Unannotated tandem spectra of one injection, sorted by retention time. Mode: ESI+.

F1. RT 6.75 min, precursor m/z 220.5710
mz:77.0380 intensity:9.8; mz:95.0494 intensity:15.4; mz:105.0330 intensity:91.0; mz:150.9809 intensity:21.5; mz:153.9929 intensity:4.6; mz:160.9912 intensity:16.4; mz:168.9927 intensity:11.9; mz:178.9998 intensity:49.6; mz:197.0109 intensity:72.0; mz:198.0196 intensity:5.2; mz:203.1419 intensity:5.9; mz:211.0321 intensity:4.5; mz:215.0208 intensity:100.0; mz:216.0256 intensity:7.2

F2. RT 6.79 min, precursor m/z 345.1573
mz:105.0328 intensity:96.0; mz:106.0363 intensity:7.9; mz:163.0742 intensity:100.0; mz:164.0773 intensity:11.4

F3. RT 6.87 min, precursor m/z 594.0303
mz:89.0593 intensity:48.7; mz:121.0647 intensity:27.8; mz:133.0854 intensity:100.0; mz:144.0732 intensity:29.9; mz:147.0797 intensity:19.6; mz:166.0885 intensity:27.5; mz:177.1121 intensity:48.7; mz:188.1028 intensity:21.2; mz:247.2039 intensity:51.6; mz:291.2319 intensity:30.2; mz:407.2035 intensity:35.6; mz:451.2288 intensity:51.7; mz:495.2552 intensity:30.9; mz:591.4027 intensity:22.8

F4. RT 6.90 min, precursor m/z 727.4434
mz:89.0609 intensity:4.3; mz:121.0648 intensity:3.5; mz:133.0868 intensity:13.1; mz:144.0781 intensity:5.7; mz:155.1013 intensity:2.2; mz:166.0927 intensity:3.0; mz:177.1134 intensity:5.5; mz:247.2083 intensity:7.1; mz:291.2343 intensity:4.4; mz:451.2304 intensity:2.9; mz:724.4269 intensity:6.4; mz:724.9392 intensity:5.2; mz:725.4393 intensity:3.7; mz:727.4371 intensity:100.0

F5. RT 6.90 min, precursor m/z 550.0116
mz:89.0613 intensity:68.1; mz:121.0665 intensity:77.0; mz:133.0878 intensity:100.0; mz:144.0763 intensity:30.8; mz:147.0790 intensity:36.7; mz:166.0943 intensity:30.2; mz:177.1135 intensity:64.5; mz:247.2073 intensity:57.7; mz:291.2360 intensity:41.6; mz:407.2048 intensity:40.0; mz:451.2347 intensity:58.5; mz:495.2587 intensity:45.3; mz:547.3857 intensity:56.5; mz:548.3772 intensity:28.9

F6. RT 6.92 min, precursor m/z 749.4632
mz:89.0610 intensity:4.1; mz:133.0884 intensity:10.5; mz:144.0793 intensity:3.8; mz:166.0933 intensity:3.2; mz:177.1166 intensity:4.6; mz:188.1049 intensity:2.5; mz:247.2107 intensity:6.3; mz:291.2380 intensity:5.2; mz:451.2371 intensity:3.0; mz:495.2626 intensity:2.3; mz:746.4500 intensity:5.6; mz:746.9576 intensity:6.2; mz:747.4568 intensity:3.5; mz:749.4586 intensity:100.0

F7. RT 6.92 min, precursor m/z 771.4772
mz:89.0612 intensity:3.9; mz:133.0878 intensity:11.1; mz:144.0790 intensity:4.7; mz:166.0931 intensity:3.4; mz:177.1153 intensity:5.5; mz:188.1078 intensity:2.2; mz:247.2094 intensity:6.6; mz:291.2370 intensity:4.5; mz:407.2105 intensity:2.3; mz:451.2362 intensity:2.8; mz:768.4613 intensity:5.0; mz:768.9768 intensity:4.5; mz:769.4845 intensity:4.8; mz:771.4727 intensity:100.0

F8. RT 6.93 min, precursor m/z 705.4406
mz:133.0882 intensity:3.0; mz:163.0785 intensity:2.9; mz:365.1417 intensity:100.0; mz:366.1448 intensity:19.3; mz:702.4234 intensity:2.1; mz:705.4313 intensity:35.3

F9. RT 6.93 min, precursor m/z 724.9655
mz:89.0618 intensity:40.6; mz:121.0669 intensity:18.1; mz:133.0882 intensity:100.0; mz:144.0796 intensity:43.1; mz:166.0929 intensity:36.1; mz:177.1150 intensity:56.8; mz:188.1080 intensity:21.4; mz:221.1409 intensity:19.3; mz:247.2111 intensity:64.3; mz:291.2367 intensity:57.5; mz:365.1408 intensity:37.0; mz:407.2097 intensity:21.7; mz:451.2365 intensity:22.4; mz:721.4789 intensity:16.8

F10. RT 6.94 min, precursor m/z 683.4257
mz:89.0619 intensity:3.0; mz:133.0883 intensity:8.1; mz:144.0796 intensity:2.8; mz:177.1161 intensity:4.8; mz:247.2107 intensity:5.2; mz:291.2378 intensity:3.5; mz:337.1121 intensity:2.9; mz:338.1140 intensity:2.6; mz:341.2730 intensity:3.2; mz:365.1435 intensity:7.1; mz:366.1452 intensity:8.3; mz:680.4125 intensity:6.4; mz:680.9164 intensity:4.1; mz:683.4208 intensity:100.0

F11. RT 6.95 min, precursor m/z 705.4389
mz:89.0617 intensity:3.0; mz:133.0889 intensity:7.0; mz:144.0804 intensity:2.8; mz:177.1157 intensity:4.4; mz:247.2097 intensity:4.7; mz:291.2373 intensity:3.1; mz:365.1433 intensity:53.5; mz:366.1463 intensity:10.7; mz:407.2115 intensity:2.1; mz:451.2395 intensity:2.0; mz:702.4232 intensity:5.5; mz:702.9271 intensity:4.5; mz:703.4343 intensity:2.7; mz:705.4346 intensity:100.0

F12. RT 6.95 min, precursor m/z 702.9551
mz:89.0625 intensity:17.4; mz:121.0674 intensity:10.0; mz:133.0888 intensity:38.1; mz:144.0797 intensity:14.4; mz:165.0938 intensity:9.9; mz:166.0940 intensity:12.7; mz:177.1163 intensity:22.1; mz:188.1084 intensity:9.2; mz:247.2097 intensity:29.2; mz:291.2383 intensity:22.9; mz:365.1430 intensity:100.0; mz:407.2092 intensity:10.5; mz:451.2376 intensity:12.3; mz:495.2656 intensity:9.3

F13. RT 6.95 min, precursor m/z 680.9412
mz:89.0616 intensity:11.0; mz:121.0668 intensity:7.8; mz:133.0883 intensity:22.7; mz:144.0803 intensity:7.2; mz:166.0945 intensity:7.4; mz:177.1156 intensity:12.2; mz:247.2108 intensity:20.1; mz:291.2373 intensity:14.0; mz:337.1113 intensity:38.5; mz:338.1144 intensity:7.2; mz:341.2737 intensity:7.2; mz:365.1431 intensity:100.0; mz:366.1461 intensity:22.1; mz:451.2401 intensity:7.2

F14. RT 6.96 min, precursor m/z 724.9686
mz:89.0621 intensity:45.6; mz:121.0674 intensity:29.8; mz:133.0890 intensity:100.0; mz:144.0790 intensity:25.2; mz:166.0937 intensity:51.5; mz:177.1163 intensity:62.5; mz:247.2100 intensity:64.5; mz:291.2379 intensity:57.4; mz:365.1441 intensity:53.1; mz:407.2111 intensity:27.0; mz:423.2054 intensity:29.6; mz:451.2370 intensity:31.7; mz:721.4808 intensity:41.2; mz:722.4879 intensity:28.6

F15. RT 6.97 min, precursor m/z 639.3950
mz:89.0618 intensity:3.9; mz:121.0663 intensity:2.7; mz:133.0877 intensity:6.0; mz:144.0801 intensity:2.5; mz:166.0935 intensity:2.3; mz:177.1149 intensity:3.1; mz:247.2110 intensity:4.2; mz:291.2381 intensity:3.1; mz:407.2113 intensity:1.8; mz:451.2330 intensity:1.6; mz:636.3838 intensity:8.4; mz:636.8848 intensity:4.8; mz:637.3853 intensity:2.6; mz:639.3918 intensity:100.0

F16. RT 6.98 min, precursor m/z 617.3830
mz:89.0622 intensity:3.0; mz:121.0669 intensity:2.3; mz:133.0885 intensity:5.2; mz:144.0799 intensity:2.1; mz:177.1154 intensity:2.7; mz:247.2103 intensity:4.3; mz:291.2370 intensity:2.8; mz:477.9962 intensity:3.5; mz:540.0153 intensity:10.3; mz:558.0275 intensity:3.8; mz:614.3710 intensity:8.9; mz:614.8717 intensity:5.5; mz:615.3784 intensity:2.6; mz:617.3790 intensity:100.0

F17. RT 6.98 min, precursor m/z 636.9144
mz:89.0620 intensity:46.1; mz:121.0671 intensity:22.9; mz:133.0882 intensity:100.0; mz:144.0804 intensity:29.3; mz:166.0941 intensity:27.5; mz:177.1151 intensity:49.0; mz:247.2095 intensity:58.8; mz:291.2390 intensity:44.2; mz:337.1107 intensity:70.3; mz:337.2128 intensity:36.2; mz:451.2396 intensity:27.2; mz:495.2647 intensity:27.4; mz:633.4273 intensity:52.3; mz:634.4313 intensity:36.1

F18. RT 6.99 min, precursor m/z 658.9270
mz:89.0616 intensity:46.9; mz:121.0679 intensity:30.5; mz:133.0889 intensity:88.1; mz:144.0801 intensity:35.6; mz:165.0929 intensity:17.5; mz:166.0931 intensity:32.3; mz:177.1159 intensity:46.0; mz:188.1066 intensity:14.5; mz:247.2101 intensity:68.6; mz:291.2373 intensity:43.3; mz:365.1417 intensity:100.0; mz:407.2107 intensity:27.4; mz:451.2365 intensity:29.9; mz:495.2657 intensity:26.8

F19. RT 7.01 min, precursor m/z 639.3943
mz:89.0613 intensity:2.9; mz:121.0669 intensity:2.2; mz:133.0875 intensity:7.1; mz:144.0796 intensity:2.3; mz:166.0941 intensity:2.2; mz:177.1161 intensity:3.6; mz:247.2104 intensity:4.6; mz:291.2372 intensity:2.7; mz:341.2707 intensity:2.2; mz:451.2378 intensity:2.3; mz:636.3821 intensity:7.7; mz:636.8889 intensity:5.7; mz:637.3811 intensity:3.4; mz:639.3911 intensity:100.0

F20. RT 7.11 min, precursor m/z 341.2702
mz:105.0358 intensity:34.0; mz:106.0391 intensity:2.7; mz:163.0773 intensity:37.8; mz:164.0813 intensity:1.7; mz:318.2130 intensity:1.7; mz:341.2693 intensity:100.0

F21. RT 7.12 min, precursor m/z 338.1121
mz:105.0374 intensity:27.0; mz:181.0428 intensity:24.5; mz:233.0704 intensity:33.9; mz:277.0938 intensity:34.8; mz:338.1104 intensity:100.0

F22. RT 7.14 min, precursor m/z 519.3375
mz:89.0606 intensity:2.1; mz:133.0882 intensity:2.6; mz:516.3307 intensity:5.2; mz:516.8311 intensity:4.3; mz:517.3758 intensity:100.0; mz:519.3375 intensity:70.1

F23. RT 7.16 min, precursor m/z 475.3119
mz:133.0866 intensity:4.1; mz:472.3019 intensity:14.4; mz:472.8018 intensity:8.8; mz:473.3492 intensity:100.0; mz:475.3108 intensity:66.9

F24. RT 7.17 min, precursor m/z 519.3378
mz:89.0611 intensity:3.3; mz:133.0883 intensity:4.2; mz:144.0792 intensity:2.0; mz:177.1129 intensity:3.1; mz:251.0843 intensity:1.4; mz:516.3290 intensity:8.6; mz:516.8317 intensity:9.1; mz:517.3764 intensity:59.6; mz:519.3371 intensity:100.0

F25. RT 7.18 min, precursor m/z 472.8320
mz:89.0612 intensity:67.8; mz:124.0830 intensity:42.3; mz:133.0891 intensity:100.0; mz:177.1150 intensity:53.8; mz:251.0830 intensity:37.7; mz:277.1013 intensity:38.4; mz:353.2074 intensity:18.9; mz:371.2159 intensity:31.2; mz:375.2049 intensity:20.0; mz:428.3259 intensity:16.5; mz:450.2916 intensity:32.6; mz:450.7972 intensity:24.1; mz:463.2573 intensity:24.2; mz:471.2950 intensity:54.9

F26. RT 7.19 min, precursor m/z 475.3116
mz:89.0612 intensity:5.0; mz:133.0877 intensity:5.8; mz:177.1124 intensity:2.8; mz:207.0532 intensity:2.1; mz:251.0861 intensity:2.6; mz:472.3011 intensity:22.7; mz:472.8038 intensity:15.3; mz:473.3494 intensity:100.0; mz:473.8004 intensity:2.6; mz:475.3108 intensity:90.2

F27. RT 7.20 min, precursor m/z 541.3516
mz:89.0601 intensity:2.7; mz:133.0886 intensity:4.7; mz:144.0763 intensity:1.7; mz:166.0911 intensity:1.2; mz:177.1157 intensity:2.1; mz:241.2193 intensity:2.8; mz:277.0982 intensity:1.1; mz:333.1913 intensity:1.0; mz:363.1654 intensity:0.9; mz:538.3422 intensity:11.2; mz:538.8411 intensity:5.6; mz:539.3423 intensity:4.1; mz:539.8496 intensity:1.1; mz:541.3503 intensity:100.0

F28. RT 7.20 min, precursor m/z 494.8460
mz:85.1033 intensity:29.1; mz:89.0619 intensity:87.8; mz:102.0699 intensity:19.3; mz:133.0878 intensity:100.0; mz:144.0785 intensity:33.2; mz:166.0902 intensity:16.5; mz:177.1141 intensity:75.7; mz:241.2207 intensity:33.8; mz:251.0825 intensity:31.7; mz:289.1633 intensity:27.7; mz:375.2052 intensity:20.9; mz:419.2318 intensity:18.2; mz:472.3013 intensity:25.7; mz:472.8018 intensity:16.9

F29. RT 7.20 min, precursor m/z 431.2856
mz:89.0611 intensity:6.0; mz:133.0888 intensity:6.2; mz:207.0532 intensity:2.6; mz:251.0842 intensity:2.8; mz:277.0998 intensity:2.9; mz:321.1257 intensity:2.3; mz:406.2616 intensity:2.0; mz:406.7672 intensity:2.9; mz:428.2751 intensity:23.2; mz:428.7785 intensity:23.5; mz:429.3233 intensity:100.0; mz:431.2847 intensity:26.0

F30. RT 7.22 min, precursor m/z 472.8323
mz:89.0618 intensity:59.1; mz:133.0878 intensity:100.0; mz:134.0936 intensity:12.8; mz:144.0784 intensity:14.5; mz:154.0893 intensity:13.1; mz:177.1140 intensity:24.8; mz:207.0548 intensity:13.0; mz:221.0409 intensity:22.2; mz:277.0965 intensity:27.8; mz:333.1902 intensity:15.0; mz:375.1974 intensity:11.6; mz:450.2956 intensity:13.5; mz:471.2957 intensity:25.5; mz:471.3320 intensity:28.7

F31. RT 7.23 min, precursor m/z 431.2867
mz:89.0609 intensity:2.1; mz:133.0874 intensity:5.5; mz:233.0777 intensity:2.4; mz:251.0827 intensity:3.9; mz:277.0995 intensity:2.4; mz:406.2656 intensity:3.2; mz:406.7645 intensity:2.3; mz:428.2762 intensity:31.5; mz:428.7766 intensity:22.2; mz:429.3234 intensity:100.0; mz:429.7778 intensity:2.0; mz:431.2835 intensity:24.5

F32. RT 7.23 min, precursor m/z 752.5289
mz:749.5088 intensity:3.4; mz:750.5137 intensity:1.6; mz:752.5287 intensity:100.0

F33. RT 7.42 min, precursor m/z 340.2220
mz:105.0346 intensity:26.7; mz:161.0670 intensity:14.6; mz:163.0311 intensity:7.9; mz:163.0791 intensity:20.5; mz:183.0796 intensity:11.1; mz:189.0480 intensity:7.7; mz:207.0563 intensity:27.7; mz:233.0728 intensity:11.4; mz:249.1217 intensity:12.0; mz:251.0848 intensity:27.3; mz:277.0981 intensity:18.3; mz:318.2072 intensity:15.5; mz:321.1248 intensity:9.9; mz:340.2214 intensity:100.0

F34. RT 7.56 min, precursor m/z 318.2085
mz:149.0593 intensity:31.7; mz:150.0647 intensity:36.3; mz:161.0673 intensity:13.7; mz:163.0260 intensity:10.9; mz:181.0368 intensity:10.6; mz:183.0799 intensity:10.8; mz:205.0930 intensity:17.4; mz:207.0566 intensity:33.2; mz:227.1056 intensity:14.7; mz:233.0717 intensity:15.7; mz:251.0835 intensity:35.2; mz:277.0959 intensity:14.3; mz:296.1956 intensity:12.8; mz:318.2096 intensity:100.0

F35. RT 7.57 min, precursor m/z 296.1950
mz:139.0522 intensity:13.7; mz:145.0197 intensity:18.6; mz:161.0664 intensity:35.4; mz:163.0304 intensity:24.0; mz:181.0399 intensity:20.8; mz:183.0793 intensity:33.6; mz:205.0933 intensity:34.2; mz:207.0573 intensity:35.0; mz:225.0678 intensity:13.7; mz:233.0719 intensity:30.0; mz:251.0821 intensity:58.1; mz:274.1764 intensity:12.6; mz:277.0990 intensity:40.1; mz:296.1960 intensity:100.0

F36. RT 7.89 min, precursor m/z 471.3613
mz:365.3179 intensity:27.9; mz:383.3362 intensity:31.6; mz:425.3473 intensity:26.5; mz:453.2917 intensity:26.0; mz:453.3374 intensity:100.0; mz:454.3419 intensity:35.1; mz:469.3394 intensity:50.1

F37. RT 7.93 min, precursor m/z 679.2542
mz:337.1073 intensity:47.1; mz:338.1086 intensity:6.0; mz:365.1383 intensity:100.0; mz:366.1422 intensity:21.6; mz:367.1451 intensity:3.5; mz:677.4838 intensity:56.5

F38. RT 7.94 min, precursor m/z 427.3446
mz:159.1195 intensity:6.2; mz:185.1346 intensity:3.8; mz:197.1338 intensity:3.3; mz:225.0761 intensity:4.8; mz:381.3230 intensity:3.4; mz:427.3388 intensity:100.0

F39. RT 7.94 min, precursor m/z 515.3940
mz:105.0347 intensity:3.1; mz:513.3760 intensity:11.1; mz:515.3925 intensity:100.0

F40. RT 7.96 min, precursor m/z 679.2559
mz:337.1069 intensity:49.2; mz:338.1087 intensity:9.6; mz:365.1384 intensity:100.0; mz:366.1411 intensity:20.5; mz:367.1438 intensity:3.1; mz:677.4833 intensity:73.9

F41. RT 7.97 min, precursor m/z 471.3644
mz:199.1515 intensity:3.0; mz:205.1617 intensity:2.8; mz:369.3146 intensity:12.2; mz:383.3358 intensity:8.1; mz:411.3279 intensity:16.2; mz:412.3297 intensity:7.7; mz:427.3258 intensity:3.5; mz:437.3416 intensity:9.2; mz:453.3387 intensity:18.0; mz:454.3406 intensity:4.9; mz:455.3491 intensity:3.3; mz:469.3156 intensity:4.7; mz:469.3489 intensity:5.4; mz:471.3664 intensity:100.0

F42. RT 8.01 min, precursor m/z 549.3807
mz:337.1093 intensity:13.5; mz:338.1097 intensity:2.4; mz:381.1939 intensity:1.4; mz:421.2267 intensity:1.2; mz:546.4097 intensity:21.3; mz:547.3635 intensity:6.3; mz:547.4109 intensity:7.5; mz:549.3796 intensity:100.0

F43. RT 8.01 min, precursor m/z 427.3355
mz:171.1163 intensity:27.8; mz:340.2740 intensity:41.2; mz:381.3210 intensity:100.0; mz:409.3053 intensity:25.8; mz:425.3260 intensity:26.5

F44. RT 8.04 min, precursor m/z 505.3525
mz:337.1586 intensity:1.9; mz:365.1307 intensity:1.3; mz:485.3495 intensity:1.5; mz:501.3792 intensity:1.6; mz:502.3298 intensity:2.4; mz:502.3813 intensity:24.6; mz:503.3813 intensity:7.5; mz:505.3508 intensity:100.0

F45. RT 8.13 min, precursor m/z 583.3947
mz:133.0888 intensity:6.0; mz:177.1169 intensity:3.7; mz:267.1578 intensity:6.4; mz:337.1071 intensity:4.3; mz:558.0130 intensity:4.7; mz:580.3862 intensity:4.0; mz:581.2845 intensity:3.9; mz:581.3447 intensity:4.5; mz:581.3974 intensity:5.9; mz:581.8868 intensity:3.5; mz:583.3931 intensity:100.0

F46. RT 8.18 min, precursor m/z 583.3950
mz:152.9947 intensity:7.8; mz:162.9773 intensity:6.1; mz:180.9926 intensity:16.9; mz:181.9928 intensity:5.6; mz:235.0057 intensity:17.7; mz:237.0556 intensity:5.1; mz:244.9855 intensity:11.5; mz:262.9971 intensity:29.7; mz:264.0004 intensity:12.0; mz:267.1578 intensity:6.1; mz:319.0584 intensity:5.3; mz:558.0242 intensity:7.3; mz:581.3436 intensity:5.0; mz:583.3944 intensity:100.0

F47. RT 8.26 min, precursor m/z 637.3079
mz:147.1175 intensity:5.0; mz:239.0486 intensity:3.6; mz:325.1998 intensity:8.9; mz:337.0260 intensity:21.4; mz:337.1051 intensity:3.9; mz:393.0885 intensity:35.0; mz:394.0953 intensity:6.4; mz:469.1189 intensity:6.1; mz:525.1814 intensity:28.1; mz:526.1848 intensity:7.6; mz:581.2452 intensity:100.0; mz:582.2475 intensity:30.8; mz:583.2460 intensity:6.7; mz:637.3090 intensity:40.7

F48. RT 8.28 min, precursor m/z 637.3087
mz:147.1175 intensity:7.2; mz:325.2001 intensity:5.6; mz:337.0244 intensity:28.9; mz:337.1056 intensity:4.5; mz:338.0287 intensity:4.1; mz:393.0877 intensity:40.9; mz:394.0924 intensity:5.7; mz:469.1188 intensity:7.2; mz:525.1818 intensity:35.0; mz:526.1829 intensity:9.8; mz:581.2461 intensity:100.0; mz:582.2477 intensity:32.4; mz:583.2504 intensity:6.7; mz:637.3079 intensity:36.3

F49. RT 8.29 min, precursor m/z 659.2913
mz:656.4375 intensity:4.7; mz:657.4573 intensity:33.5; mz:659.2888 intensity:100.0

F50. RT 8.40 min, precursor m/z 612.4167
mz:175.1366 intensity:3.3; mz:223.0995 intensity:3.3; mz:269.1429 intensity:3.8; mz:315.0949 intensity:4.2; mz:317.1744 intensity:4.9; mz:337.1041 intensity:3.7; mz:609.3636 intensity:3.5; mz:609.4090 intensity:5.7; mz:610.4058 intensity:3.8; mz:612.4132 intensity:100.0

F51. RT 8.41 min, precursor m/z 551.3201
mz:337.1058 intensity:4.9; mz:449.2500 intensity:8.3; mz:450.2514 intensity:3.0; mz:451.2635 intensity:9.0; mz:477.2458 intensity:11.2; mz:495.2641 intensity:6.2; mz:548.3630 intensity:3.4; mz:549.3225 intensity:5.5; mz:551.3208 intensity:100.0

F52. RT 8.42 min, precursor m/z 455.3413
mz:137.1338 intensity:4.9; mz:149.0608 intensity:6.4; mz:199.1538 intensity:5.4; mz:407.3344 intensity:4.9; mz:435.3358 intensity:7.8; mz:436.3320 intensity:5.3; mz:437.3412 intensity:18.9; mz:438.3454 intensity:7.9; mz:452.5179 intensity:5.3; mz:453.3347 intensity:8.5; mz:455.3360 intensity:100.0

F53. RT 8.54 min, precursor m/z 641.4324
mz:325.2003 intensity:21.9; mz:337.1030 intensity:18.6; mz:338.1060 intensity:4.1; mz:638.4229 intensity:3.2; mz:638.4690 intensity:3.1; mz:639.4128 intensity:3.7; mz:641.4363 intensity:100.0

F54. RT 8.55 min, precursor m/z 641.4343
mz:117.0939 intensity:3.9; mz:261.1147 intensity:2.9; mz:305.1514 intensity:2.8; mz:325.1991 intensity:19.0; mz:326.2060 intensity:4.1; mz:337.1075 intensity:15.9; mz:338.1060 intensity:3.8; mz:639.4301 intensity:4.3; mz:641.4350 intensity:100.0

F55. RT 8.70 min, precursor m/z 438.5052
mz:95.0866 intensity:7.0; mz:159.1145 intensity:5.5; mz:311.2849 intensity:6.4; mz:340.2749 intensity:5.8; mz:421.3483 intensity:7.1; mz:438.5043 intensity:100.0

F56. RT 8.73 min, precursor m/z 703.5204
mz:117.0914 intensity:11.4; mz:158.0817 intensity:4.5; mz:175.1318 intensity:7.3; mz:337.1082 intensity:11.5; mz:365.1385 intensity:100.0; mz:366.1361 intensity:14.0; mz:540.4654 intensity:15.6; mz:541.4700 intensity:7.4; mz:542.4441 intensity:11.4; mz:543.4488 intensity:7.1; mz:701.4272 intensity:6.2; mz:701.4844 intensity:11.2; mz:701.5203 intensity:15.3; mz:703.5146 intensity:5.9

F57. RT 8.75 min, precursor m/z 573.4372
mz:261.1125 intensity:9.0; mz:337.1057 intensity:25.6; mz:338.1082 intensity:4.2; mz:365.1393 intensity:7.3; mz:366.1433 intensity:4.1; mz:571.4155 intensity:6.6; mz:573.4329 intensity:100.0

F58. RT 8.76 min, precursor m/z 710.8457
mz:108.0861 intensity:10.6; mz:115.0766 intensity:3.9; mz:117.0885 intensity:4.5; mz:166.1280 intensity:4.5; mz:175.1344 intensity:9.6; mz:215.1431 intensity:4.5; mz:233.1770 intensity:4.6; mz:337.1065 intensity:13.7; mz:365.1372 intensity:100.0; mz:366.1416 intensity:35.6; mz:707.4889 intensity:10.2; mz:707.9558 intensity:4.5; mz:708.4245 intensity:4.7; mz:708.5011 intensity:11.1

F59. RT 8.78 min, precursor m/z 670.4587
mz:117.0935 intensity:2.1; mz:325.1963 intensity:3.4; mz:365.1370 intensity:3.9; mz:447.2947 intensity:2.2; mz:505.3393 intensity:2.4; mz:667.4057 intensity:5.4; mz:667.5133 intensity:4.0; mz:668.4431 intensity:1.9; mz:668.4935 intensity:2.2; mz:670.4584 intensity:100.0

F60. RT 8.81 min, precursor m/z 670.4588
mz:117.0922 intensity:1.4; mz:325.2046 intensity:1.4; mz:365.1435 intensity:3.2; mz:389.2591 intensity:1.1; mz:407.2003 intensity:1.3; mz:667.4095 intensity:4.1; mz:667.5228 intensity:2.4; mz:668.4042 intensity:2.4; mz:668.5111 intensity:1.3; mz:670.4575 intensity:100.0

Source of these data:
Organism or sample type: Homo sapiens
Acquired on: maXis
Preparation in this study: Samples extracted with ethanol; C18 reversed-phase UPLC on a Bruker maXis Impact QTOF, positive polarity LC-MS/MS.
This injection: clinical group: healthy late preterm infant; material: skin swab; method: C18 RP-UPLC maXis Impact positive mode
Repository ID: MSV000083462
